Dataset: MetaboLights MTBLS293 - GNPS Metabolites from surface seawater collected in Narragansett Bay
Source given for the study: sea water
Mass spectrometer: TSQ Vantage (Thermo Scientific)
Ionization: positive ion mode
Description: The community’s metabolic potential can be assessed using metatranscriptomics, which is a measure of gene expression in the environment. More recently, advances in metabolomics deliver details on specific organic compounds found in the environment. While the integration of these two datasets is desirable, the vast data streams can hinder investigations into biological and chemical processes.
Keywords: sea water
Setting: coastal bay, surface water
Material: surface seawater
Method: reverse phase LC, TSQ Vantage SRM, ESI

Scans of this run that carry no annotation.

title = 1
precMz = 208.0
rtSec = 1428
mz=123.0, I=16 | mz=148.2, I=14 | mz=148.9, I=63 | mz=151.3, I=14 |
mz=166.0, I=14 | mz=167.0, I=21 | mz=190.1, I=21 | mz=192.0, I=16 |
mz=196.3, I=31 | mz=208.2, I=100
END

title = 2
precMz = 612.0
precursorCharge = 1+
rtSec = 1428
mz=316.9, I=100 | mz=317.8, I=37 | mz=318.9, I=15 | mz=551.2, I=11 |
mz=583.1, I=6 | mz=584.7, I=8 | mz=593.4, I=5
END

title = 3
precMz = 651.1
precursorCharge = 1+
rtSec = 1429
mz=357.0, I=41 | mz=358.0, I=33 | mz=359.0, I=100 | mz=376.7, I=10 |
mz=377.3, I=4
END

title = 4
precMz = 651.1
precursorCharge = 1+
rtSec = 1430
mz=357.0, I=100 | mz=358.0, I=39 | mz=359.0, I=19 | mz=374.8, I=6
END

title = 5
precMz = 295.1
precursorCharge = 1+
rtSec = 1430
mz=216.9, I=49 | mz=218.0, I=100 | mz=219.0, I=70
END

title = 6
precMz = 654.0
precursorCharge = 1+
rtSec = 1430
mz=357.0, I=10 | mz=358.0, I=7 | mz=358.9, I=100 | mz=360.0, I=43 |
mz=360.9, I=6 | mz=376.6, I=9 | mz=378.0, I=4 | mz=621.2, I=6
END

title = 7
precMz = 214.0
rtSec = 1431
mz=93.9, I=8 | mz=118.9, I=10 | mz=130.0, I=21 | mz=131.1, I=11 |
mz=167.0, I=11 | mz=172.9, I=100 | mz=193.1, I=87 | mz=195.0, I=19 |
mz=196.1, I=41 | mz=214.1, I=70
END

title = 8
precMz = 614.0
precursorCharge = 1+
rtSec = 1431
mz=316.9, I=5 | mz=318.0, I=10 | mz=318.9, I=100 | mz=320.0, I=33 |
mz=360.7, I=5 | mz=556.7, I=5 | mz=595.8, I=9 | mz=603.4, I=14
END

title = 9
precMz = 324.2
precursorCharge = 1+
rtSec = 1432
mz=268.1, I=25 | mz=269.1, I=100
END

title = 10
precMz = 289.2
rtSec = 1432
mz=183.0, I=33 | mz=203.0, I=70 | mz=216.8, I=36 | mz=220.9, I=100 |
mz=221.9, I=30 | mz=233.2, I=38 | mz=248.0, I=59 | mz=271.1, I=74 |
mz=280.7, I=29 | mz=289.3, I=97
END

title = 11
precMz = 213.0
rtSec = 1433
mz=87.9, I=15 | mz=94.0, I=25 | mz=119.1, I=22 | mz=156.9, I=20 |
mz=167.0, I=43 | mz=170.1, I=37 | mz=171.1, I=11 | mz=177.2, I=17 |
mz=195.2, I=100 | mz=213.1, I=21
END

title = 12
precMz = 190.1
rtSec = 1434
mz=144.9, I=6 | mz=147.8, I=8 | mz=148.9, I=100 | mz=162.2, I=7 |
mz=169.4, I=9 | mz=171.9, I=30 | mz=172.9, I=27 | mz=190.2, I=44
END

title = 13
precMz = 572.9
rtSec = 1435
mz=316.9, I=30 | mz=318.0, I=19 | mz=318.8, I=100 | mz=411.1, I=7 |
mz=412.0, I=12 | mz=412.8, I=6 | mz=472.3, I=5 | mz=555.2, I=12 |
mz=564.5, I=5 | mz=572.6, I=7
END

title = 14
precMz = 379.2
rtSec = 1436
mz=216.9, I=15 | mz=228.3, I=13 | mz=252.9, I=11 | mz=254.5, I=30 |
mz=279.3, I=14 | mz=288.3, I=11 | mz=318.9, I=18 | mz=360.9, I=100 |
mz=361.8, I=22 | mz=379.2, I=54
END

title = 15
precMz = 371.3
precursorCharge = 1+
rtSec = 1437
mz=111.0, I=17 | mz=128.9, I=32 | mz=147.1, I=68 | mz=240.8, I=27 |
mz=259.0, I=100 | mz=327.3, I=10 | mz=328.9, I=16 | mz=353.2, I=20 |
mz=354.9, I=13 | mz=371.5, I=9
END

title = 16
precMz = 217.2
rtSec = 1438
mz=129.1, I=14 | mz=161.1, I=14 | mz=171.1, I=17 | mz=173.9, I=12 |
mz=174.9, I=48 | mz=175.8, I=34 | mz=185.1, I=52 | mz=189.2, I=28 |
mz=199.0, I=56 | mz=216.9, I=100
END

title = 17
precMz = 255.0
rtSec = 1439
mz=87.9, I=100 | mz=130.1, I=18 | mz=157.0, I=7 | mz=195.1, I=8 |
mz=213.2, I=13 | mz=219.2, I=17 | mz=227.2, I=7 | mz=234.4, I=13 |
mz=237.1, I=79 | mz=255.3, I=23
END

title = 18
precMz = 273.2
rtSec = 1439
mz=135.0, I=11 | mz=160.8, I=8 | mz=171.0, I=12 | mz=207.1, I=7 |
mz=227.9, I=100 | mz=232.3, I=7 | mz=241.2, I=8 | mz=252.6, I=13 |
mz=255.1, I=27 | mz=273.1, I=17
END

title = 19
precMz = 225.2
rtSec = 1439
mz=99.9, I=99 | mz=165.9, I=20 | mz=179.2, I=37 | mz=181.1, I=14 |
mz=182.9, I=21 | mz=184.0, I=100 | mz=189.2, I=18 | mz=197.1, I=14 |
mz=207.1, I=32 | mz=225.2, I=34
END

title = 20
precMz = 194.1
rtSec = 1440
mz=57.9, I=33 | mz=88.0, I=6 | mz=135.0, I=96 | mz=146.0, I=6 |
mz=152.0, I=17 | mz=152.9, I=100 | mz=166.1, I=20 | mz=176.1, I=8 |
mz=179.2, I=6 | mz=194.1, I=55
END

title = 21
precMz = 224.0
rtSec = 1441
mz=164.9, I=14 | mz=177.0, I=26 | mz=178.0, I=23 | mz=182.9, I=100 |
mz=195.1, I=6 | mz=200.8, I=8 | mz=203.2, I=7 | mz=205.2, I=6 |
mz=205.9, I=6 | mz=224.1, I=19
END

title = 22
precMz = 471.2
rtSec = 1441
mz=217.8, I=47 | mz=271.5, I=13 | mz=287.2, I=12 | mz=412.5, I=18 |
mz=424.5, I=14 | mz=430.0, I=100 | mz=447.0, I=12 | mz=447.8, I=22 |
mz=453.1, I=37 | mz=471.5, I=23
END

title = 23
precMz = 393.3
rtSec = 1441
mz=149.0, I=38 | mz=150.1, I=36 | mz=174.2, I=17 | mz=257.1, I=13 |
mz=280.1, I=23 | mz=281.2, I=36 | mz=293.9, I=11 | mz=309.0, I=17 |
mz=375.1, I=13 | mz=393.3, I=100
END

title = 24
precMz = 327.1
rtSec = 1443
mz=149.0, I=7 | mz=215.0, I=19 | mz=228.1, I=6 | mz=233.1, I=26 |
mz=251.2, I=8 | mz=269.3, I=5 | mz=270.0, I=19 | mz=308.3, I=5 |
mz=309.1, I=29 | mz=327.0, I=100
END

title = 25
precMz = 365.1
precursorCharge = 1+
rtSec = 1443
mz=211.0, I=13 | mz=243.1, I=55 | mz=311.2, I=13 | mz=320.1, I=13 |
mz=321.4, I=14 | mz=323.2, I=15 | mz=324.0, I=42 | mz=347.1, I=100 |
mz=348.0, I=11 | mz=365.3, I=32
END

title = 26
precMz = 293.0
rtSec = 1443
mz=121.0, I=10 | mz=147.0, I=10 | mz=210.1, I=11 | mz=219.1, I=100 |
mz=220.0, I=17 | mz=247.1, I=12 | mz=251.1, I=18 | mz=252.0, I=11 |
mz=275.3, I=37 | mz=293.2, I=27
END

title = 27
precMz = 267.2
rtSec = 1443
mz=161.1, I=8 | mz=185.0, I=100 | mz=211.0, I=22 | mz=249.1, I=14
END

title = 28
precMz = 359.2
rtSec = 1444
mz=251.2, I=13 | mz=278.2, I=11 | mz=314.2, I=13 | mz=317.3, I=8 |
mz=317.9, I=41 | mz=323.3, I=6 | mz=329.3, I=7 | mz=340.7, I=7 |
mz=341.4, I=34 | mz=359.2, I=100
END

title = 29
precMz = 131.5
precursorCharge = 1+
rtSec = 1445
mz=75.1, I=5 | mz=85.1, I=6 | mz=90.7, I=6 | mz=110.8, I=100 |
mz=114.1, I=12 | mz=131.2, I=28
END

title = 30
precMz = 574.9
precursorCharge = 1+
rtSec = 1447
mz=240.3, I=23 | mz=268.2, I=10 | mz=319.0, I=100 | mz=319.9, I=33 |
mz=321.1, I=90 | mz=362.0, I=25 | mz=458.2, I=27 | mz=516.1, I=16 |
mz=530.2, I=26 | mz=574.5, I=34
END

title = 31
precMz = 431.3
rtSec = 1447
mz=265.2, I=6 | mz=309.2, I=8 | mz=327.1, I=13 | mz=332.2, I=5 |
mz=368.1, I=5 | mz=385.2, I=8 | mz=386.6, I=12 | mz=389.3, I=7 |
mz=413.2, I=100 | mz=431.3, I=36
END

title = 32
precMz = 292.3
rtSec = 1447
mz=219.2, I=100 | mz=224.0, I=4 | mz=234.0, I=5 | mz=247.2, I=6 |
mz=251.0, I=10 | mz=264.3, I=7 | mz=276.2, I=13 | mz=292.1, I=29
END

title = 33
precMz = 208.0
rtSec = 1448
mz=125.0, I=16 | mz=149.1, I=100 | mz=165.1, I=24 | mz=166.2, I=33 |
mz=166.9, I=47 | mz=180.0, I=29 | mz=190.1, I=52 | mz=191.1, I=13 |
mz=192.1, I=11 | mz=208.0, I=54
END

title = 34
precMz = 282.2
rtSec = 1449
mz=134.0, I=52 | mz=197.2, I=7 | mz=200.2, I=5 | mz=210.2, I=10 |
mz=211.1, I=12 | mz=226.3, I=8 | mz=240.3, I=5 | mz=254.2, I=4 |
mz=264.1, I=15 | mz=282.3, I=100
END

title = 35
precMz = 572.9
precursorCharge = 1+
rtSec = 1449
mz=316.9, I=19 | mz=317.7, I=13 | mz=318.9, I=100 | mz=320.0, I=18 |
mz=321.1, I=12 | mz=384.3, I=5 | mz=411.3, I=7 | mz=504.8, I=5 |
mz=556.3, I=6 | mz=565.3, I=6
END

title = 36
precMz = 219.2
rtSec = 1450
mz=121.0, I=9 | mz=134.9, I=25 | mz=145.2, I=9 | mz=159.1, I=9 |
mz=161.0, I=8 | mz=163.1, I=100 | mz=177.1, I=19 | mz=177.9, I=7 |
mz=203.0, I=77 | mz=219.0, I=58
END

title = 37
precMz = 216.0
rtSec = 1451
mz=112.0, I=48 | mz=172.9, I=16 | mz=174.0, I=10 | mz=174.8, I=100 |
mz=195.6, I=7 | mz=197.7, I=50 | mz=199.0, I=7 | mz=204.3, I=21 |
mz=207.3, I=7 | mz=216.1, I=54
END

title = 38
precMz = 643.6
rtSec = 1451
mz=248.1, I=31 | mz=365.4, I=21 | mz=368.8, I=18 | mz=410.5, I=14 |
mz=411.1, I=33 | mz=415.3, I=30 | mz=561.2, I=33 | mz=606.8, I=37 |
mz=625.4, I=100 | mz=626.5, I=55
END

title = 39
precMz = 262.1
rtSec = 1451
mz=146.1, I=7 | mz=202.0, I=3 | mz=206.1, I=24 | mz=207.0, I=3 |
mz=220.1, I=5 | mz=238.3, I=6 | mz=243.9, I=6 | mz=245.0, I=6 |
mz=247.2, I=24 | mz=262.1, I=100
END

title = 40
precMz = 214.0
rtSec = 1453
mz=119.0, I=10 | mz=157.1, I=8 | mz=158.0, I=16 | mz=171.3, I=10 |
mz=172.9, I=100 | mz=186.1, I=10 | mz=193.2, I=20 | mz=195.1, I=30 |
mz=196.1, I=34 | mz=214.2, I=61
END

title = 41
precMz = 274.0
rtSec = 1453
mz=167.9, I=100 | mz=218.1, I=81 | mz=229.0, I=9 | mz=231.0, I=9 |
mz=232.1, I=8 | mz=232.8, I=4 | mz=237.1, I=4 | mz=258.4, I=9 |
mz=274.2, I=21
END

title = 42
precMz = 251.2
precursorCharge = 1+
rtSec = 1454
mz=137.0, I=25 | mz=139.1, I=27 | mz=185.1, I=100 | mz=193.0, I=23 |
mz=194.9, I=37 | mz=209.2, I=26 | mz=209.7, I=11 | mz=223.2, I=10 |
mz=233.0, I=38 | mz=251.1, I=41
END

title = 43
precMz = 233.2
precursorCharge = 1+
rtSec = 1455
mz=192.0, I=4 | mz=217.1, I=14 | mz=218.1, I=100
END

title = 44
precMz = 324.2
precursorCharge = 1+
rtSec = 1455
mz=213.0, I=5 | mz=268.1, I=26 | mz=269.1, I=100 | mz=307.3, I=8
END

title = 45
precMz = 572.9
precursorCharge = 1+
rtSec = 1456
mz=317.1, I=23 | mz=318.9, I=100 | mz=358.2, I=6 | mz=437.2, I=8 |
mz=528.7, I=10 | mz=537.2, I=7 | mz=554.3, I=10 | mz=555.4, I=4
END

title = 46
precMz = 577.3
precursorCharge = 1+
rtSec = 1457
mz=241.3, I=10 | mz=259.2, I=22 | mz=351.3, I=27 | mz=442.0, I=6 |
mz=473.2, I=8 | mz=477.6, I=4 | mz=500.1, I=5 | mz=505.3, I=4 |
mz=523.2, I=6 | mz=559.2, I=100
END

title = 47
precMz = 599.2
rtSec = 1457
mz=341.4, I=6 | mz=373.2, I=42 | mz=445.1, I=7 | mz=519.4, I=10 |
mz=530.3, I=11 | mz=562.6, I=9 | mz=563.2, I=7 | mz=568.7, I=7 |
mz=580.5, I=8 | mz=581.2, I=100
END

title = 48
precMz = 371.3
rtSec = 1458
mz=110.9, I=19 | mz=129.0, I=43 | mz=147.0, I=42 | mz=240.9, I=36 |
mz=258.5, I=18 | mz=259.0, I=100 | mz=284.1, I=8 | mz=328.2, I=8 |
mz=354.1, I=10 | mz=371.4, I=36
END

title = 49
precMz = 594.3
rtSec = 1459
mz=310.4, I=26 | mz=351.3, I=28 | mz=407.9, I=13 | mz=512.3, I=35 |
mz=517.5, I=18 | mz=559.1, I=100 | mz=559.6, I=27 | mz=576.2, I=27 |
mz=577.2, I=56 | mz=594.4, I=15
END

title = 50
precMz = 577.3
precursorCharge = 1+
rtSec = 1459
mz=204.3, I=11 | mz=241.3, I=19 | mz=259.0, I=25 | mz=260.1, I=28 |
mz=334.4, I=18 | mz=352.3, I=27 | mz=417.0, I=18 | mz=496.4, I=25 |
mz=559.4, I=37 | mz=560.3, I=100
END

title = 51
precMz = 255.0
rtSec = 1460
mz=87.9, I=100 | mz=130.2, I=15 | mz=196.8, I=8 | mz=199.2, I=7 |
mz=213.3, I=14 | mz=214.2, I=10 | mz=234.1, I=13 | mz=236.2, I=19 |
mz=237.1, I=30 | mz=254.9, I=28
END

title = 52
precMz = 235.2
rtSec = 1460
mz=179.0, I=100 | mz=193.2, I=12 | mz=194.0, I=5 | mz=216.9, I=4 |
mz=217.7, I=4 | mz=235.1, I=18
END

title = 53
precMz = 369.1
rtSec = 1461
mz=157.1, I=16 | mz=239.0, I=11 | mz=281.1, I=8 | mz=283.0, I=45 |
mz=301.0, I=31 | mz=312.1, I=12 | mz=314.4, I=7 | mz=327.1, I=100 |
mz=333.2, I=7 | mz=369.4, I=25
END

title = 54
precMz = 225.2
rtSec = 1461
mz=100.0, I=100 | mz=105.0, I=30 | mz=119.0, I=23 | mz=147.1, I=30 |
mz=179.1, I=21 | mz=183.2, I=28 | mz=183.9, I=51 | mz=189.2, I=16 |
mz=207.0, I=67 | mz=225.1, I=37
END

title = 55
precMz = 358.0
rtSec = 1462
mz=241.9, I=4 | mz=276.1, I=4 | mz=277.2, I=4 | mz=301.2, I=8 |
mz=316.9, I=100 | mz=328.4, I=5 | mz=339.2, I=12 | mz=340.5, I=4 |
mz=358.3, I=18
END

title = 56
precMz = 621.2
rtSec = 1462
mz=199.0, I=24 | mz=229.6, I=40 | mz=345.0, I=100 | mz=384.3, I=29 |
mz=557.4, I=59 | mz=561.5, I=47 | mz=575.5, I=27 | mz=576.2, I=39 |
mz=602.8, I=83 | mz=603.5, I=74
END

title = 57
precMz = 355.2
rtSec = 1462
mz=103.1, I=23 | mz=175.0, I=46 | mz=313.1, I=100 | mz=313.8, I=34 |
mz=314.3, I=41 | mz=331.0, I=38 | mz=332.2, I=23 | mz=336.7, I=22 |
mz=337.4, I=38 | mz=355.3, I=25
END

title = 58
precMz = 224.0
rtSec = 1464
mz=93.0, I=7 | mz=165.0, I=9 | mz=177.0, I=19 | mz=177.9, I=15 |
mz=181.1, I=6 | mz=182.8, I=100 | mz=195.1, I=5 | mz=201.0, I=7 |
mz=203.2, I=9 | mz=224.1, I=16
END

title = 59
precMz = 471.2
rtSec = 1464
mz=177.0, I=13 | mz=218.0, I=60 | mz=389.1, I=6 | mz=411.1, I=9 |
mz=430.0, I=100 | mz=447.1, I=18 | mz=448.0, I=10 | mz=452.2, I=22 |
mz=452.9, I=63 | mz=471.1, I=25
END

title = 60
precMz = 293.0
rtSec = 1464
mz=163.1, I=9 | mz=177.1, I=8 | mz=219.2, I=100 | mz=220.2, I=20 |
mz=233.1, I=24 | mz=243.4, I=7 | mz=250.0, I=7 | mz=274.3, I=15 |
mz=275.2, I=24 | mz=293.1, I=33
END

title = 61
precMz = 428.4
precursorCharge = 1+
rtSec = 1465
mz=269.2, I=49 | mz=287.0, I=22 | mz=288.2, I=35 | mz=301.1, I=27 |
mz=329.3, I=34 | mz=384.9, I=24 | mz=392.4, I=32 | mz=410.1, I=66 |
mz=411.2, I=100 | mz=428.3, I=27
END

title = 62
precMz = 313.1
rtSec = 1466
mz=90.9, I=16 | mz=148.9, I=52 | mz=204.9, I=100 | mz=238.9, I=9 |
mz=271.1, I=7 | mz=272.0, I=8 | mz=295.2, I=16 | mz=313.2, I=25
END

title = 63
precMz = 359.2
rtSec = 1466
mz=247.2, I=10 | mz=251.4, I=6 | mz=278.1, I=7 | mz=290.6, I=6 |
mz=303.2, I=8 | mz=317.1, I=13 | mz=317.9, I=49 | mz=338.8, I=8 |
mz=341.2, I=56 | mz=359.2, I=100
END

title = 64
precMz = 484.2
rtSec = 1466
mz=228.3, I=7 | mz=284.2, I=5 | mz=306.0, I=100 | mz=307.2, I=11 |
mz=333.2, I=5 | mz=421.1, I=6 | mz=423.4, I=7 | mz=467.0, I=11 |
mz=484.3, I=17
END

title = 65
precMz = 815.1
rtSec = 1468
mz=369.2, I=28 | mz=588.5, I=53 | mz=595.8, I=37 | mz=672.5, I=22 |
mz=694.5, I=100 | mz=698.7, I=18 | mz=782.8, I=72 | mz=796.4, I=28 |
mz=815.2, I=57
END

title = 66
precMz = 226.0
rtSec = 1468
mz=100.0, I=59 | mz=105.0, I=10 | mz=133.1, I=9 | mz=144.1, I=11 |
mz=166.1, I=10 | mz=184.8, I=25 | mz=197.2, I=12 | mz=207.3, I=9 |
mz=208.1, I=16 | mz=226.1, I=100
END

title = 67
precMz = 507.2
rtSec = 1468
mz=281.0, I=36 | mz=284.2, I=70 | mz=319.1, I=64 | mz=381.3, I=53 |
mz=388.2, I=31 | mz=401.1, I=51 | mz=427.1, I=28 | mz=451.2, I=43 |
mz=488.2, I=27 | mz=489.3, I=100
END

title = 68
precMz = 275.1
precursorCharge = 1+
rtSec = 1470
mz=105.0, I=13 | mz=169.1, I=15 | mz=197.1, I=13 | mz=217.4, I=7 |
mz=219.2, I=12 | mz=229.1, I=60 | mz=247.1, I=10 | mz=257.1, I=39 |
mz=260.3, I=13 | mz=275.0, I=100
END

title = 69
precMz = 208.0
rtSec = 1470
mz=136.2, I=16 | mz=149.1, I=57 | mz=165.1, I=15 | mz=166.0, I=71 |
mz=167.0, I=20 | mz=177.6, I=14 | mz=180.3, I=17 | mz=190.2, I=46 |
mz=191.1, I=18 | mz=208.1, I=100
END

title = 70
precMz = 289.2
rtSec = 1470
mz=130.9, I=12 | mz=145.1, I=27 | mz=183.2, I=15 | mz=191.1, I=13 |
mz=207.0, I=23 | mz=221.1, I=23 | mz=245.2, I=12 | mz=271.2, I=94 |
mz=272.0, I=22 | mz=289.3, I=100
END

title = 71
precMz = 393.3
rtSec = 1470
mz=148.9, I=39 | mz=149.9, I=45 | mz=150.9, I=24 | mz=235.1, I=19 |
mz=293.2, I=30 | mz=307.4, I=31 | mz=337.4, I=34 | mz=351.9, I=39 |
mz=375.4, I=22 | mz=393.4, I=100
END

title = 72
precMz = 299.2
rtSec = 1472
mz=239.0, I=4 | mz=253.1, I=100 | mz=258.1, I=6 | mz=271.4, I=4 |
mz=281.0, I=44 | mz=282.2, I=5 | mz=299.1, I=14
END

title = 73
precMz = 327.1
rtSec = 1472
mz=215.0, I=14 | mz=228.2, I=11 | mz=229.2, I=8 | mz=233.1, I=17 |
mz=249.2, I=6 | mz=251.1, I=10 | mz=270.2, I=28 | mz=285.8, I=10 |
mz=309.1, I=49 | mz=327.2, I=100
END

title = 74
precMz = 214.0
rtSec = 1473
mz=88.1, I=12 | mz=158.0, I=5 | mz=167.1, I=8 | mz=172.9, I=100 |
mz=177.2, I=6 | mz=185.0, I=15 | mz=186.2, I=15 | mz=195.0, I=10 |
mz=196.0, I=12 | mz=214.1, I=30
END

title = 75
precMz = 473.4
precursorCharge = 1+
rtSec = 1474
mz=135.2, I=15 | mz=405.2, I=11 | mz=409.9, I=12 | mz=413.4, I=79 |
mz=431.2, I=100 | mz=441.3, I=13 | mz=445.2, I=11 | mz=455.6, I=16 |
mz=456.3, I=17 | mz=473.4, I=46
END

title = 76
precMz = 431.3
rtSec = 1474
mz=253.1, I=6 | mz=325.1, I=9 | mz=348.5, I=6 | mz=389.9, I=9 |
mz=396.4, I=8 | mz=403.0, I=7 | mz=412.4, I=6 | mz=413.3, I=100 |
mz=431.1, I=14 | mz=431.6, I=7
END

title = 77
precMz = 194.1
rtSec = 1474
mz=58.0, I=21 | mz=107.0, I=6 | mz=135.0, I=86 | mz=149.1, I=10 |
mz=151.1, I=5 | mz=153.0, I=49 | mz=159.1, I=5 | mz=166.1, I=32 |
mz=176.0, I=20 | mz=194.2, I=100
END

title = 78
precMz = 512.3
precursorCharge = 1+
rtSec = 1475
mz=318.5, I=26 | mz=334.1, I=48 | mz=366.4, I=62 | mz=375.9, I=27 |
mz=381.2, I=23 | mz=430.1, I=22 | mz=471.5, I=27 | mz=494.5, I=63 |
mz=495.2, I=29 | mz=512.5, I=100
END

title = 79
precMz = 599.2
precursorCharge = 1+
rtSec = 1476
mz=352.4, I=6 | mz=373.2, I=13 | mz=374.4, I=28 | mz=384.1, I=4 |
mz=389.5, I=7 | mz=493.8, I=5 | mz=517.0, I=5 | mz=554.1, I=9 |
mz=580.9, I=7 | mz=582.2, I=100
END

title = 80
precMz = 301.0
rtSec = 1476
mz=162.2, I=7 | mz=165.9, I=52 | mz=241.3, I=8 | mz=254.2, I=8 |
mz=255.4, I=18 | mz=259.8, I=8 | mz=268.3, I=6 | mz=282.2, I=10 |
mz=283.1, I=26 | mz=301.1, I=100
END

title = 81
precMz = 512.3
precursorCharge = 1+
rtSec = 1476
mz=346.1, I=39 | mz=351.5, I=41 | mz=387.1, I=51 | mz=390.4, I=57 |
mz=395.5, I=40 | mz=443.2, I=61 | mz=467.1, I=92 | mz=477.5, I=43 |
mz=495.3, I=100 | mz=505.2, I=76
END

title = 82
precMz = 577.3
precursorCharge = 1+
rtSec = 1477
mz=241.2, I=13 | mz=259.2, I=17 | mz=333.2, I=6 | mz=351.2, I=37 |
mz=559.2, I=100
END

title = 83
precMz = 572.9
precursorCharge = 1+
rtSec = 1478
mz=317.0, I=27 | mz=318.0, I=16 | mz=318.9, I=100 | mz=554.9, I=7
END

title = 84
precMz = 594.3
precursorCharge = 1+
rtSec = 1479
mz=241.2, I=10 | mz=259.3, I=11 | mz=333.4, I=8 | mz=351.0, I=17 |
mz=351.5, I=5 | mz=506.4, I=5 | mz=535.3, I=6 | mz=535.8, I=5 |
mz=559.3, I=100 | mz=577.3, I=37
END

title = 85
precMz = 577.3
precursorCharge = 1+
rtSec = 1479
mz=241.2, I=6 | mz=242.3, I=10 | mz=259.2, I=21 | mz=260.2, I=6 |
mz=343.3, I=5 | mz=351.1, I=45 | mz=352.2, I=25 | mz=400.4, I=6 |
mz=559.2, I=87 | mz=560.2, I=100
END

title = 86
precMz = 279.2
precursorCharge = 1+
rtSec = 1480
mz=149.0, I=17 | mz=149.9, I=21 | mz=202.0, I=14 | mz=204.9, I=39 |
mz=205.9, I=100 | mz=262.3, I=7 | mz=265.3, I=6
END

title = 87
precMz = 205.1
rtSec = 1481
mz=149.0, I=100 | mz=163.1, I=6 | mz=164.1, I=19 | mz=187.1, I=10 |
mz=205.3, I=9
END

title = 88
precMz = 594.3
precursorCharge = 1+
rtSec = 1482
mz=302.4, I=25 | mz=303.5, I=23 | mz=509.3, I=29 | mz=510.4, I=21 |
mz=512.4, I=100 | mz=513.2, I=33 | mz=532.9, I=22 | mz=559.4, I=48 |
mz=560.2, I=55 | mz=578.5, I=38
END

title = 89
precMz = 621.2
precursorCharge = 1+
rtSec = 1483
mz=199.0, I=20 | mz=225.1, I=14 | mz=271.1, I=75 | mz=345.0, I=34 |
mz=426.3, I=25 | mz=525.5, I=16 | mz=602.3, I=100 | mz=603.1, I=18 |
mz=603.6, I=19 | mz=621.5, I=55
END

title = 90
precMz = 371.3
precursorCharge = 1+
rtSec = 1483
mz=128.9, I=25 | mz=147.1, I=36 | mz=240.9, I=18 | mz=259.0, I=100 |
mz=290.4, I=8 | mz=328.3, I=7 | mz=329.1, I=10 | mz=334.8, I=6 |
mz=353.2, I=14 | mz=371.3, I=9
END

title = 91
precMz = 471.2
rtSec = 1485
mz=177.0, I=13 | mz=218.0, I=68 | mz=301.2, I=11 | mz=364.3, I=10 |
mz=384.3, I=17 | mz=425.3, I=13 | mz=430.0, I=100 | mz=447.7, I=12 |
mz=452.3, I=11 | mz=453.0, I=20
END

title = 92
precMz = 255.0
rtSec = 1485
mz=87.9, I=100 | mz=130.0, I=19 | mz=135.1, I=8 | mz=195.0, I=15 |
mz=213.1, I=22 | mz=219.2, I=8 | mz=222.0, I=9 | mz=237.1, I=61 |
mz=240.1, I=13 | mz=255.2, I=36
END

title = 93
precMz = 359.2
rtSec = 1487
mz=225.3, I=7 | mz=246.1, I=8 | mz=276.3, I=6 | mz=278.1, I=8 |
mz=317.4, I=24 | mz=318.0, I=30 | mz=340.6, I=7 | mz=341.3, I=47 |
mz=347.2, I=9 | mz=359.2, I=100
END

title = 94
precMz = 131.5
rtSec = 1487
mz=74.0, I=6 | mz=74.9, I=12 | mz=86.0, I=11 | mz=90.9, I=6 |
mz=110.3, I=100 | mz=111.0, I=76 | mz=113.0, I=24 | mz=119.4, I=17
END

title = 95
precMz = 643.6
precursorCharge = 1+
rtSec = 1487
mz=213.4, I=40 | mz=405.2, I=29 | mz=436.7, I=28 | mz=494.6, I=32 |
mz=561.4, I=100 | mz=597.7, I=37 | mz=598.2, I=35 | mz=614.9, I=51 |
mz=625.1, I=39 | mz=643.8, I=22
END

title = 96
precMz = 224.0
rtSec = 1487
mz=165.0, I=10 | mz=177.0, I=8 | mz=178.1, I=13 | mz=182.1, I=14 |
mz=182.9, I=100 | mz=195.1, I=9 | mz=196.0, I=23 | mz=208.1, I=19 |
mz=209.2, I=16 | mz=224.1, I=43
END

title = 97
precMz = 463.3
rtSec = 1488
mz=199.1, I=10 | mz=215.0, I=15 | mz=337.2, I=72 | mz=338.2, I=13 |
mz=377.3, I=16 | mz=380.4, I=23 | mz=418.2, I=9 | mz=427.2, I=8 |
mz=445.2, I=15 | mz=463.3, I=100
END

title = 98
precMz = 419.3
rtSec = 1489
mz=171.2, I=10 | mz=180.1, I=10 | mz=276.2, I=8 | mz=293.0, I=100 |
mz=347.4, I=9 | mz=361.3, I=13 | mz=377.7, I=10 | mz=401.0, I=42 |
mz=401.6, I=22 | mz=419.2, I=53
END

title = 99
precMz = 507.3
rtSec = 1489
mz=171.0, I=34 | mz=243.3, I=23 | mz=381.2, I=100 | mz=382.3, I=22 |
mz=421.1, I=76 | mz=422.2, I=42 | mz=439.4, I=51 | mz=447.4, I=20 |
mz=450.3, I=22 | mz=507.3, I=69
END

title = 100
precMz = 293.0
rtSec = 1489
mz=191.0, I=8 | mz=211.1, I=7 | mz=219.2, I=100 | mz=220.1, I=11 |
mz=237.3, I=13 | mz=250.8, I=6 | mz=251.3, I=9 | mz=275.0, I=21 |
mz=278.1, I=7 | mz=293.2, I=16
END
